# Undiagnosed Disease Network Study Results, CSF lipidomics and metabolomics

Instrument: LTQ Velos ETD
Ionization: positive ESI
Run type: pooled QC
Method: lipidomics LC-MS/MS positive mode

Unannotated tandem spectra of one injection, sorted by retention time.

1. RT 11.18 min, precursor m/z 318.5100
m/z (Th): 301.111,300.233,291.174,274.046,262.960,259.847,258.839,257.296,238.259,236.258,235.114,230.287,223.277,207.165,197.243,191.131,175.195,168.961,159.197,158.024,157.170,142.121,141.044,139.032,134.141,131.088,128.127,127.020,124.118,112.099,111.060,106.045,105.129,99.001,95.059,92.092
I: 10,17,4,7,4,9,5,9,6,6,4,6,25,28,9,17,12,8,11,4,5,17,4,13,16,8,6,32,13,15,98,12,6,5,100,5

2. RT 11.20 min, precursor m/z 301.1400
m/z (Th): 283.163,255.216,240.196,227.275,170.966,159.165
I: 15,3,100,4,5,4

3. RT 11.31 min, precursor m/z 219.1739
m/z (Th): 203.171,201.151,177.175,173.076,163.053,161.193,159.123,148.990,135.072,57.055
I: 13,16,13,4,100,6,10,5,9,24

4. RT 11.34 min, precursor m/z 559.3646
m/z (Th): 550.987,550.227,542.418,541.381,540.383,527.270,523.437,522.475,518.099,516.351,515.225,499.040,495.730,474.400,465.177,459.897,447.363,439.431,433.321,429.116,422.987,415.163,369.144,351.244,333.312,328.804,325.168,317.346,313.175,291.325,268.264,266.935,228.065,208.970,197.091,165.117
I: 29,47,75,100,22,11,13,10,9,22,23,44,12,41,15,12,12,10,13,20,14,12,11,10,32,9,9,10,24,16,9,12,9,24,10,11

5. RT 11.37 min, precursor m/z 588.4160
m/z (Th): 571.494,570.303,569.518,505.579,502.812,501.280,479.333,473.333,430.253,402.150,398.325,352.357,351.381,336.158,329.267,306.169,181.166,174.951
I: 28,27,10,3,18,100,5,5,14,3,4,4,5,4,6,4,5,10

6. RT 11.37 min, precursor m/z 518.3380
m/z (Th): 501.314,445.249,413.190,389.187,240.083,115.850
I: 36,76,5,100,5,3

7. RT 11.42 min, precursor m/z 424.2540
m/z (Th): 416.456,415.749,407.234,406.195,389.045,388.295,383.249,378.268,367.113,366.030,365.095,364.210,362.124,350.288,339.153,325.354,323.248,311.123,310.189,309.023,306.367,296.177,294.153,292.190,289.151,288.141,278.306,253.113,223.123,218.924,218.143,210.258,208.182,179.079,141.983,129.081
I: 6,7,96,100,6,22,6,19,6,18,15,8,11,6,10,9,7,15,13,7,12,8,12,20,6,5,7,7,11,6,11,7,5,11,6,6

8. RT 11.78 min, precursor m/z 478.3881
m/z (Th): 461.240,460.352,459.495,446.351,445.736,443.276,442.392,436.143,435.126,428.340,421.299,420.238,419.332,416.274,415.281,410.401,405.259,404.337,400.469,395.386,394.044,393.061,391.292,390.280,386.389,356.868,348.981,343.190,341.417,321.270,293.261,285.269,265.134,257.283,212.961,212.271
I: 73,100,12,30,7,10,48,6,6,11,8,17,18,8,5,12,99,15,8,8,8,25,40,5,5,17,10,20,11,6,7,6,5,6,27,6

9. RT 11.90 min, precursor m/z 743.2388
m/z (Th): 734.365,726.443,725.447,724.434,708.311,707.489,706.642,701.348,687.292,685.184,684.450,683.228,681.357,680.361,675.741,675.127,667.489,658.824,657.902,655.364,644.557,631.406,628.923,613.321,607.741,606.849,593.930,585.701,529.362,525.246,524.348,459.228,458.524,329.053,306.932,281.241
I: 9,51,58,21,8,11,14,7,49,16,18,29,12,16,8,100,9,29,26,9,12,8,15,18,10,22,8,16,10,17,16,8,9,12,7,7

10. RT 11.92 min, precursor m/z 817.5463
m/z (Th): 688.212,632.204,630.842,576.224,575.594,219.116
I: 16,100,5,92,8,10

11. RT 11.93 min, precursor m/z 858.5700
m/z (Th): 841.623,840.580,829.137,802.370,801.412,798.602,774.086,773.195,755.662,746.483,722.778,722.009,711.242,674.246
I: 5,12,5,100,17,6,4,12,7,4,3,3,8,3

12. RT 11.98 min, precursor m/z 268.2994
m/z (Th): 250.295,232.129,226.095,223.211,210.137,208.225,187.164,181.013,180.112,178.146,177.128,176.203,170.947,170.214,164.110,151.121,144.100,140.093,136.841,135.015,125.094,121.107,111.103,104.112,103.100,97.063,85.045,81.036,69.095,57.064
I: 72,8,20,10,5,9,12,9,13,20,11,7,4,5,12,7,7,7,6,6,10,10,45,6,5,100,17,11,64,24

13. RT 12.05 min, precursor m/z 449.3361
m/z (Th): 440.909,440.031,433.140,432.364,431.305,421.692,420.963,414.418,413.497,407.262,403.351,393.356,391.337,389.372,386.215,385.390,377.276,375.433,369.300,365.013,364.144,361.285,350.290,349.258,336.319,335.133,328.914,307.362,294.963,251.228,247.129,186.833
I: 7,8,4,15,100,3,4,3,8,5,7,9,15,20,3,4,3,6,5,10,8,8,3,7,4,3,5,3,6,3,4,3

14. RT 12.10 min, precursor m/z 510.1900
m/z (Th): 313.096,239.076,238.080,237.079
I: 4,82,36,100

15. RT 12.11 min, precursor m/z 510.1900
m/z (Th): 461.103,460.269,239.049,238.064,237.053
I: 100,5,16,7,16

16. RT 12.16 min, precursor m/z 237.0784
m/z (Th): 220.069,219.048,207.231,201.169,195.130,191.204,179.070,177.094,165.156,163.132,160.156,159.077,137.129,125.091,123.080,109.082,105.037,104.009
I: 4,100,4,11,7,7,22,18,6,8,3,7,4,6,9,6,9,40

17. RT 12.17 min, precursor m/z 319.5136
m/z (Th): 314.923,302.183,301.232,296.876,292.170,287.235,285.338,283.076,278.856,277.064,263.217,260.012,259.179,258.301,257.268,235.209,230.988,221.248,209.259,205.172,190.871,175.215,169.009,163.074,152.973,152.069,151.055,137.124,135.131,133.039,127.171,123.031,111.107,109.053,107.916,95.132
I: 6,22,100,12,8,7,9,7,52,21,12,14,9,7,11,11,9,9,8,15,40,9,14,7,8,8,20,15,9,10,9,11,15,14,12,20

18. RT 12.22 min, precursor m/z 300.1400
m/z (Th): 283.298,282.293,272.003,265.185,258.173,255.257,253.251,245.305,244.255,241.054,240.022,239.224,221.218,212.184,211.018,205.145,199.108,196.990,185.170,177.809,174.040,167.849,167.063,165.160,156.909,106.085,99.055
I: 100,99,16,8,31,5,4,5,19,30,23,4,5,3,3,9,9,5,4,6,10,5,15,3,5,10,22

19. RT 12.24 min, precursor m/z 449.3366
m/z (Th): 440.676,439.716,433.121,432.335,431.248,421.335,417.365,413.309,407.411,406.159,405.176,403.365,393.211,391.362,389.239,386.930,379.305,375.267,373.357,371.330,365.005,363.915,361.283,333.267,319.132,313.962,291.327,279.238,239.167,197.178,168.079,165.027,139.120,137.085,122.972,109.075
I: 6,4,5,20,100,6,4,10,9,4,4,3,10,15,21,5,4,5,5,5,6,6,7,5,3,3,3,4,4,3,3,3,3,3,8,3

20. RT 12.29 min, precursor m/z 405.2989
m/z (Th): 387.238,307.075,293.126,288.973,278.989,275.001,265.015,261.001,246.993,245.896,194.971,148.897,141.004,126.991,113.029,98.987,85.033
I: 19,33,6,58,4,36,32,25,100,4,4,41,78,18,20,68,35

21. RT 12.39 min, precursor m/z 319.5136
m/z (Th): 302.212,301.195,296.851,278.822,277.164,263.170,261.207,260.103,259.128,249.183,235.004,221.171,219.251,207.156,205.209,192.977,191.053,181.075,177.207,175.164,169.027,165.042,163.089,161.102,159.027,151.139,137.100,135.145,124.967,124.013,123.051,121.108,110.972,109.071,95.111,81.062
I: 25,100,19,36,12,15,10,6,8,7,7,14,4,7,7,5,33,4,4,5,5,8,4,7,5,13,12,6,4,4,9,6,10,11,8,7

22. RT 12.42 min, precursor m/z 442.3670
m/z (Th): 442.365,434.757,399.364,387.115,385.176,358.150,357.147,309.173,297.267,174.150,107.966
I: 9,4,8,14,5,12,100,4,3,6,5

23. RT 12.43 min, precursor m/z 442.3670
m/z (Th): 433.696,425.203,424.290,400.141,399.337,387.148,385.179,384.388,383.150,368.901,367.251,358.157,357.086,355.183,353.923,330.359,329.106,328.206,313.223,312.292,311.057,306.295,267.060,257.087,255.126,254.286,219.064,174.149
I: 6,17,20,3,15,5,6,4,7,40,3,17,100,4,3,7,4,4,15,10,10,4,4,3,4,3,5,6

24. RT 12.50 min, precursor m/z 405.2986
m/z (Th): 387.228,307.059,288.985,274.984,264.983,261.034,246.975,148.881,141.009,127.042,113.026,99.012,85.082,71.073
I: 7,13,73,14,11,12,100,41,60,9,7,53,24,6

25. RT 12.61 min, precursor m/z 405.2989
m/z (Th): 387.311,345.241,307.209,289.084,275.146,265.116,261.236,247.059,148.963,141.040,127.133,113.146,99.038,85.080,71.049
I: 11,3,13,74,11,8,11,100,61,53,6,8,50,25,3

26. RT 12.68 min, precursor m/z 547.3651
m/z (Th): 538.419,530.328,529.362,528.524,515.461,512.372,511.500,510.391,504.672,489.415,487.398,486.674,485.221,463.108,462.354,461.428,459.321,445.234,429.331,426.282,419.291,411.042,407.359,405.358,379.380,361.308,353.360,343.243,328.221,295.355,284.991,265.324,251.150,211.227,210.121,195.174
I: 6,76,100,17,8,6,16,8,9,9,32,14,13,16,8,8,20,11,9,7,7,28,10,10,7,6,8,6,6,6,9,8,9,10,6,8

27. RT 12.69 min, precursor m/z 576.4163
m/z (Th): 561.556,559.225,558.358,557.479,548.338,546.018,544.375,541.423,540.358,539.378,526.268,518.438,517.561,516.582,515.820,513.665,512.740,505.362,490.841,489.232,470.255,464.274,455.257,440.042,419.319,407.465,383.246,366.414,347.420,320.183,311.275,283.208,279.096,265.204,239.926,197.050
I: 6,59,100,45,18,6,6,7,22,15,8,6,25,23,13,10,18,13,28,71,16,6,9,7,6,11,17,7,6,7,10,10,17,10,7,8

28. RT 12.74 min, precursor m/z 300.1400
m/z (Th): 283.198,282.166,276.908,265.188,264.328,257.999,257.052,255.287,254.149,240.206,229.996,227.046,200.115,168.124,164.000,155.901,141.143,138.164,125.121,118.083,116.054,110.040
I: 69,100,9,21,28,22,7,14,28,22,5,4,13,38,9,4,12,7,4,11,11,6

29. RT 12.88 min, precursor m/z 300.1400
m/z (Th): 283.198,282.191,272.324,266.190,264.196,259.003,258.167,253.251,246.145,245.201,241.082,240.242,235.022,212.169,202.174,199.070,182.200,180.182,167.860,167.149,164.988,158.995,152.004,149.091,113.010,101.004,72.999
I: 100,78,4,4,25,15,6,5,11,6,15,20,3,16,15,4,4,9,5,15,17,7,6,4,7,17,9

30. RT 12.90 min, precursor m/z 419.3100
m/z (Th): 419.312,401.309,167.034,149.023,137.057,123.117
I: 25,4,7,100,4,3

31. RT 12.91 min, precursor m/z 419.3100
m/z (Th): 402.196,401.208,363.193,359.109,345.131,334.940,331.246,307.119,303.076,293.092,289.137,279.181,275.072,274.264,265.186,261.050,247.134,166.932,148.973,141.115,127.000,112.985,99.073,85.068
I: 5,21,5,7,4,5,4,6,4,79,5,14,97,12,4,13,3,4,14,8,100,12,3,31

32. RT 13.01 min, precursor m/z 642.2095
m/z (Th): 631.970,592.545,542.769,474.797,441.833,423.314,359.025,355.070,342.305,341.018,339.337,328.831,327.730,299.061,285.010,281.050,237.079,223.063,200.151,173.873,138.855,134.931,127.030,120.072,102.877
I: 6,7,7,6,7,7,10,100,7,13,6,8,7,14,26,19,52,14,7,7,6,6,7,7,7

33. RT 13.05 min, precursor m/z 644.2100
m/z (Th): 627.443,626.360,625.434,609.048,594.902,593.216,592.486,579.172,578.528,459.219,447.064,446.082,445.031,373.016,372.028,371.021,356.957,356.004,355.049,224.914,223.804,222.941
I: 8,4,3,21,100,4,4,3,4,4,18,7,7,35,11,17,15,8,19,6,3,10

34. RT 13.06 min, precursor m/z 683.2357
m/z (Th): 643.254,639.092,590.046,547.620,543.824,531.385,523.049,453.335,420.354,359.896,341.963,301.158,294.971,271.131,255.026,253.122,245.093,189.031,185.868,177.091,176.919,163.107,159.080,147.080,107.049,97.940
I: 7,6,7,5,5,6,6,6,7,5,5,11,6,7,7,16,100,35,6,21,6,5,86,24,29,5

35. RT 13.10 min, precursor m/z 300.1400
m/z (Th): 283.165,282.138,272.213,268.151,259.097,258.244,255.230,254.062,252.027,248.272,244.053,243.016,242.262,241.231,240.086,231.049,218.092,216.091,211.967,209.192,200.014,196.062,194.062,186.019,181.125,175.097,165.144,162.958,158.132,145.898,137.149,133.016,125.027,109.956,106.101,96.951
I: 100,53,10,22,5,13,7,37,4,6,15,4,7,11,18,6,17,19,10,10,6,6,6,3,25,9,4,10,15,5,20,3,13,5,9,15

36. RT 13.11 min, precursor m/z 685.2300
m/z (Th): 683.546,668.439,619.505,301.133,253.292,246.097,222.891,201.115,192.992,147.989,133.086,131.092,123.907
I: 48,100,47,54,39,58,43,47,49,41,89,42,47

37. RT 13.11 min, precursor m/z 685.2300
m/z (Th): 668.526,667.405,653.295,650.565,649.684,649.083,641.021,629.427,628.378,627.352,625.155,623.624,621.916,601.061,600.061,597.202,591.366,587.324,585.279,570.565,565.359,548.997,521.189,471.407,459.406,437.137,430.157,415.210,372.109,371.390,351.183,341.420,328.304,309.257,302.254,283.249
I: 55,74,4,4,3,4,9,100,17,14,11,3,6,4,17,5,15,5,3,8,5,4,3,4,7,4,9,7,4,5,3,3,4,4,4,3

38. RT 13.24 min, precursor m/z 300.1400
m/z (Th): 290.941,284.001,283.225,282.139,269.268,264.172,259.047,244.973,240.240,236.187,220.267,213.037,209.256,197.951,196.172,173.098,168.084,163.095,158.135,151.182,142.012,122.955,114.025
I: 9,19,100,63,5,12,3,15,4,9,9,3,6,9,7,3,7,5,28,9,4,4,6

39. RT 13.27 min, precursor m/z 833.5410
m/z (Th): 816.646,815.407,801.728,799.539,797.650,774.449,773.514,770.980,770.244,757.710,749.110,748.233,745.572,703.503,702.582,697.391,685.431,650.547,648.141,646.490,577.135,555.426,533.371,521.132,509.178,491.262,441.215,439.379,357.179,355.982,354.966,281.949,281.190,267.026,262.934,184.025
I: 52,85,15,30,25,88,58,19,22,24,45,100,18,22,23,19,19,20,19,17,20,18,31,16,28,15,23,19,20,62,82,27,19,15,19,16

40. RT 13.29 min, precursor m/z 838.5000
m/z (Th): 838.497,805.500,764.424,763.454,620.330,602.323,601.348,600.340,588.341,561.280,402.163,382.174,370.174,270.183,241.156,219.174,164.007,152.007
I: 31,26,4,6,8,4,100,6,3,38,9,12,11,15,21,5,9,7
